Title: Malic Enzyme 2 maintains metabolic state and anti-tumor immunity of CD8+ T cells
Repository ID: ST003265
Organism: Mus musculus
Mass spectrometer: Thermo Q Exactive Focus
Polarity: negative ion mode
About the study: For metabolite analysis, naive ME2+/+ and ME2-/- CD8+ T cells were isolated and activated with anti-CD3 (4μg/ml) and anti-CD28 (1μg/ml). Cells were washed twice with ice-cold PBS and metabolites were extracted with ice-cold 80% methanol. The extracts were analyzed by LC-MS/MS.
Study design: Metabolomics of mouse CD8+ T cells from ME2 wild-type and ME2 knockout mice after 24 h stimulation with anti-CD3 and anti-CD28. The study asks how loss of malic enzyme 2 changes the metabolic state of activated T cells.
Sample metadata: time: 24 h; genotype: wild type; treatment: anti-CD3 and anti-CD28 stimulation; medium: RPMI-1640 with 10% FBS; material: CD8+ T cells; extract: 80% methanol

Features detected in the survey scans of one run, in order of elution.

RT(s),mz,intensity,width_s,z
904,925.021,1.4e6,8,-
904,872.038,9.1e5,27,-
904,802.517,8.3e5,14,-
905,538.021,1.9e6,37,-
905,961.507,1.2e6,16,-
905,896.000,1.0e6,29,-
905,223.027,1.0e6,5,-
905,605.005,8.2e5,35,-
905,833.988,6.9e5,23,-
906,387.043,2.3e6,23,-
906,826.017,2.1e6,23,2
906,469.052,1.7e6,34,-
906,902.965,1.5e6,33,-
906,756.042,1.5e6,24,-
906,551.061,1.1e6,15,-
906,576.999,9.9e5,25,-
906,390.035,9.8e5,39,-
906,966.022,9.6e5,17,-
906,70.449,8.8e5,38,-
906,831.037,8.5e5,26,-
906,616.999,7.7e5,24,-
906,96.757,7.2e5,26,-
906,621.026,6.7e5,14,-
906,304.950,6.7e5,34,-
906,171.028,5.3e5,18,-
906,468.890,4.9e5,19,-
906,210.008,4.8e5,18,-
907,986.014,2.2e6,21,-
907,920.549,2.2e6,23,-
907,608.989,1.2e6,14,-
907,743.974,1.1e6,34,-
907,949.523,7.5e5,14,-
907,470.023,6.3e5,7,-
908,810.026,1.7e6,10,-
908,731.993,1.7e6,32,-
908,933.031,1.4e6,18,-
908,961.003,1.4e6,19,-
908,141.028,1.1e6,8,-
908,707.988,8.5e5,6,-
908,628.479,8.2e5,25,-
908,800.051,8.2e5,29,-
908,662.011,7.1e5,21,-
908,643.984,6.6e5,25,-
908,141.000,6.0e5,18,-
908,504.944,4.9e5,9,-
909,493.995,2.4e6,42,-
909,854.996,1.5e6,18,-
909,469.009,1.4e6,38,-
909,97.672,1.1e6,32,-
909,709.023,7.7e5,14,-
909,661.971,7.6e5,29,-
910,838.546,2.3e6,13,-
910,881.052,2.2e6,24,-
910,961.551,2.1e6,22,-
910,843.018,1.7e6,30,-
910,305.033,1.6e6,33,-
910,469.048,1.3e6,34,-
910,973.531,1.3e6,26,-
910,645.017,9.8e5,37,-
910,526.927,9.0e5,13,-
910,839.048,8.8e5,22,-
910,533.991,7.5e5,14,-
910,954.042,7.3e5,10,-
910,427.010,5.9e5,17,-
910,106.784,4.9e5,21,-
912,387.011,2.0e6,27,-
912,374.015,2.0e6,42,-
912,944.510,1.8e6,21,-
912,802.016,1.5e6,33,-
912,867.018,1.5e6,19,2
912,874.488,1.5e6,33,-
912,908.021,1.5e6,16,2
912,884.019,1.3e6,33,2
912,797.545,1.1e6,22,-
912,649.990,9.7e5,17,-
912,669.004,8.3e5,27,-
912,830.993,7.5e5,23,-
912,96.757,7.2e5,15,-
912,100.334,6.3e5,33,-
912,880.006,5.7e5,14,-
912,137.759,4.7e5,25,-
913,806.989,2.2e6,40,1
913,838.501,1.8e6,25,2
913,88.561,1.7e6,32,-
913,949.022,1.1e6,22,-
913,784.975,9.3e5,27,-
913,587.001,7.7e5,33,-
913,347.021,7.6e5,43,-
913,305.097,6.0e5,30,-
913,889.993,6.0e5,14,-
914,903.509,2.1e6,24,-
914,387.044,2.1e6,15,-
914,627.977,1.8e6,30,-
914,744.014,1.5e6,24,-
914,73.000,1.2e6,38,-
914,702.972,1.0e6,15,-
914,82.004,1.0e6,18,-
914,843.519,9.9e5,29,-
914,720.013,8.1e5,21,-
914,387.005,7.7e5,17,-
914,340.990,7.3e5,30,-
914,511.028,7.0e5,34,-
914,427.029,6.3e5,13,-
914,948.982,6.3e5,11,-
914,88.672,4.2e5,22,-
915,751.483,1.8e6,15,-
915,813.997,1.5e6,14,2
915,699.002,1.5e6,19,-
915,921.051,1.3e6,11,-
915,866.979,9.9e5,21,-
915,388.023,7.0e5,41,-
915,76.256,6.4e5,8,-
915,703.029,6.1e5,14,-
915,751.005,5.5e5,14,-
915,127.997,5.3e5,7,-
915,228.205,3.8e5,11,-
916,411.992,2.2e6,39,-
916,879.503,1.3e6,34,-
916,472.038,1.3e6,15,-
916,728.023,9.6e5,23,-
916,913.040,9.4e5,21,-
916,554.041,9.3e5,16,-
916,91.223,8.8e5,31,-
916,440.999,8.2e5,11,-
916,987.016,7.4e5,25,-
916,790.036,6.6e5,10,-
916,117.258,6.3e5,22,-
917,504.997,1.5e6,32,-
917,955.990,1.4e6,10,-
917,781.005,1.4e6,17,-
917,673.029,1.4e6,19,-
917,703.012,1.3e6,25,-
917,710.481,1.3e6,14,-
917,82.111,1.1e6,37,-
917,798.000,8.2e5,7,-
917,921.005,6.2e5,10,-
917,763.966,5.7e5,9,-
917,138.020,5.7e5,132,-
917,751.984,5.4e5,18,-
918,873.986,2.0e6,21,-
918,772.993,1.8e6,24,-
918,690.991,1.5e6,15,-
918,860.997,1.4e6,18,-
918,851.028,1.3e6,24,2
918,141.061,9.4e5,15,-
918,802.517,7.9e5,9,-
918,494.996,7.1e5,38,-
918,141.030,4.9e5,8,-
918,867.480,4.5e5,9,-
920,305.035,1.9e6,24,-
920,761.014,1.1e6,34,-
920,937.504,7.4e5,11,-
920,386.922,7.0e5,34,-
920,120.017,3.0e5,15,-
921,657.500,2.4e6,31,-
921,727.522,2.0e6,18,-
921,387.014,1.5e6,6,-
921,936.998,1.4e6,19,-
921,833.487,1.1e6,37,-
921,885.967,1.1e6,27,-
921,551.062,1.1e6,6,-
921,785.517,9.8e5,26,-
921,718.048,9.4e5,31,-
921,845.968,6.4e5,24,-
921,804.466,5.8e5,6,-
921,749.034,5.7e5,18,-
922,495.007,1.5e6,6,-
922,721.961,8.9e5,16,-
922,594.991,8.1e5,11,-
922,79.561,6.6e5,37,-
922,620.970,6.1e5,15,-
922,143.108,6.0e5,116,-
922,144.025,5.1e5,9,-
922,856.972,5.0e5,10,-
922,650.980,4.3e5,8,-
922,222.974,3.4e5,9,-
923,567.007,2.1e6,6,-
923,649.011,1.5e6,6,-
923,403.001,1.5e6,6,-
923,586.976,1.3e6,8,-
923,731.014,9.5e5,10,-
923,715.982,9.2e5,19,-
923,647.973,6.9e5,3,-
923,320.998,6.8e5,6,-
923,545.974,6.2e5,3,-
923,143.024,6.0e5,5,-
923,938.974,5.5e5,9,-
923,412.994,5.0e5,18,-
923,729.976,4.3e5,5,-
924,478.976,1.6e6,47,-
924,396.973,1.6e6,49,-
924,803.964,1.4e6,16,-
924,884.959,9.4e5,26,-
924,682.974,8.7e5,14,-
924,688.975,8.5e5,6,-
924,966.962,7.7e5,38,1
924,590.969,7.5e5,8,-
924,672.972,5.5e5,6,-
924,895.021,5.3e5,9,-
924,600.971,5.3e5,12,-
